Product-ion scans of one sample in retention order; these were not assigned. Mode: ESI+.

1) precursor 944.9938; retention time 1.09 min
Ion m/z      Relative
109.9846     50
175.0342     42
176.0746     34
277.0941     35
542.5905     22
574.9066     29
585.8446     45
652.9515     35
657.8728     34
660.2254     39
671.9434     25
696.8267     38
707.7896     56
717.6447     21
750.7639     30
760.7483     33
769.8441     38
811.7954     23
839.9990     33
865.9794     24
866.9508     29
930.0742     21
931.4205     26
944.9964     100

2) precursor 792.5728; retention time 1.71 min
Ion m/z      Relative
135.1159     6
144.0751     5
146.9825     5
149.1343     4
151.1487     4
158.9978     4
168.0641     6
184.0732     100
185.0784     11
195.0055     5
267.2695     6
268.2645     4
339.2881     11
340.2929     10
434.0372     4
459.2480     4
603.5288     6
604.5335     8
605.5493     39
606.5490     19
607.5563     4
614.4477     7
733.5148     8
735.5532     4
737.5381     4
789.6168     4
790.6195     5
792.5831     6

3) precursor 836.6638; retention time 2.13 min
Ion m/z      Relative
86.0947      12
129.0709     12
164.9991     13
184.0722     100
208.0000     21
275.3071     13
361.2733     15
366.1368     11
389.3171     12
459.2418     12
495.0065     11
555.3715     12
599.4874     10
599.5701     11
638.4506     14
652.6049     15
653.5276     20
653.5620     17
653.6031     14
698.5267     11
711.4812     11
758.5573     10
774.5086     19
776.5869     28
777.5997     33
782.5638     24
783.5676     12
836.6582     13

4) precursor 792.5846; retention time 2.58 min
Ion m/z      Relative
80.0567      5
117.0881     4
121.0992     5
184.0727     100
185.0764     10
186.0744     7
249.2948     4
265.2528     5
339.2883     17
340.2903     9
352.2778     4
382.9674     4
483.2418     4
522.4079     5
601.5116     5
603.5305     10
604.5398     7
605.5490     20
606.5526     9
608.5551     6
664.4659     9
730.4831     5
733.5084     5
735.5245     10
736.5327     8
788.6062     6
789.5497     5
792.5803     6

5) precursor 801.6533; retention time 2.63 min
Ion m/z      Relative
84.9696      4
86.0979      5
109.1046     4
125.0035     5
162.1086     4
177.1288     4
184.0726     100
185.0761     16
195.0056     4
195.9991     4
205.1171     4
253.1420     4
306.9914     4
313.2668     4
359.2016     4
363.2783     4
389.3074     4
459.2451     6
621.4807     7
621.5309     5
665.5645     4
671.7278     4
742.5817     6
745.4761     6
749.5126     4
759.5297     10
771.2964     4
797.6684     4

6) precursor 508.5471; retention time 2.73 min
Ion m/z      Relative
123.1179     19
131.0408     17
134.0135     21
135.0095     40
156.9888     19
162.0452     18
184.8896     17
199.1311     19
206.9573     17
216.9265     18
239.2412     18
242.2888     21
254.2816     17
256.2571     17
270.9310     24
282.3172     29
302.7973     20
340.8524     17
342.9218     22
350.3908     22
374.1869     18
383.2824     20
465.2464     22
489.4008     17
490.5316     22
493.5478     19
503.2669     20
508.5494     100

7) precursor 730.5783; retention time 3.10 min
Ion m/z      Relative
47.0590      6
86.1001      5
97.1019      5
175.0421     7
175.1078     6
184.0724     100
185.0811     4
186.1188     5
208.2117     4
213.1137     6
307.2935     9
309.1878     5
337.2762     5
339.2823     10
340.2896     5
347.9576     5
381.1836     5
393.2943     5
396.8267     4
426.8400     5
450.2925     5
496.3250     6
515.4564     4
544.5139     5
551.4989     5
586.5377     6
589.5554     7
689.4526     5

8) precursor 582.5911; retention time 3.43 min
Ion m/z      Relative
104.0117     17
186.8926     14
190.0158     17
190.9006     16
210.0747     17
232.0702     18
239.1183     14
275.1553     17
280.8762     13
281.2927     32
282.0969     13
282.2766     100
282.3208     15
283.2799     36
284.2746     15
285.9327     14
299.3037     73
300.3044     17
311.0013     14
312.0398     18
328.3443     16
330.9792     16
367.3816     19
492.5371     14
522.5895     16
537.5347     31
539.5359     15
582.5836     14

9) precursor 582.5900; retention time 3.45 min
Ion m/z      Relative
90.9778      9
106.9679     8
135.0024     8
206.8969     8
213.9209     8
250.3059     9
250.9384     8
255.2426     9
266.1095     9
271.2742     8
281.1489     8
281.2927     24
282.2767     100
283.2800     17
283.3263     8
284.2823     9
285.2401     10
299.3034     30
300.3064     15
327.3215     9
343.7980     7
379.8723     9
381.8625     7
393.2228     11
415.2916     8
439.9286     8
455.2365     8
537.5286     16

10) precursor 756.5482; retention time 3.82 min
Ion m/z      Relative
109.1024     13
110.0658     12
110.1055     13
125.9930     13
146.9818     32
148.1259     13
150.9359     12
164.0045     13
184.0731     100
184.8841     12
185.0760     12
216.9188     21
220.9590     14
337.0715     12
348.9853     13
371.0481     16
374.7332     12
412.9416     20
415.2109     13
449.8662     15
469.0011     12
551.4993     16
641.5110     23
695.4593     15
697.4733     13
698.4547     27
754.5319     29
756.5496     36

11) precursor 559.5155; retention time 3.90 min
Ion m/z      Relative
82.9458      7
105.0075     10
109.0672     10
138.9038     8
162.9955     7
170.9633     9
176.0614     10
184.8869     9
191.1369     8
214.0871     11
218.9191     8
221.0981     9
225.0797     12
226.9543     10
233.0402     9
254.9795     8
268.9941     8
300.8246     7
305.9630     10
314.9788     7
328.0309     9
341.1645     7
350.1006     7
418.9829     7
440.9724     8
489.2821     14
516.7526     7
559.5157     100

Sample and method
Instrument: maXis
Method: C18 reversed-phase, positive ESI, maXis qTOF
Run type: blank
Dataset: Cross Sectional CF Sputum Samples
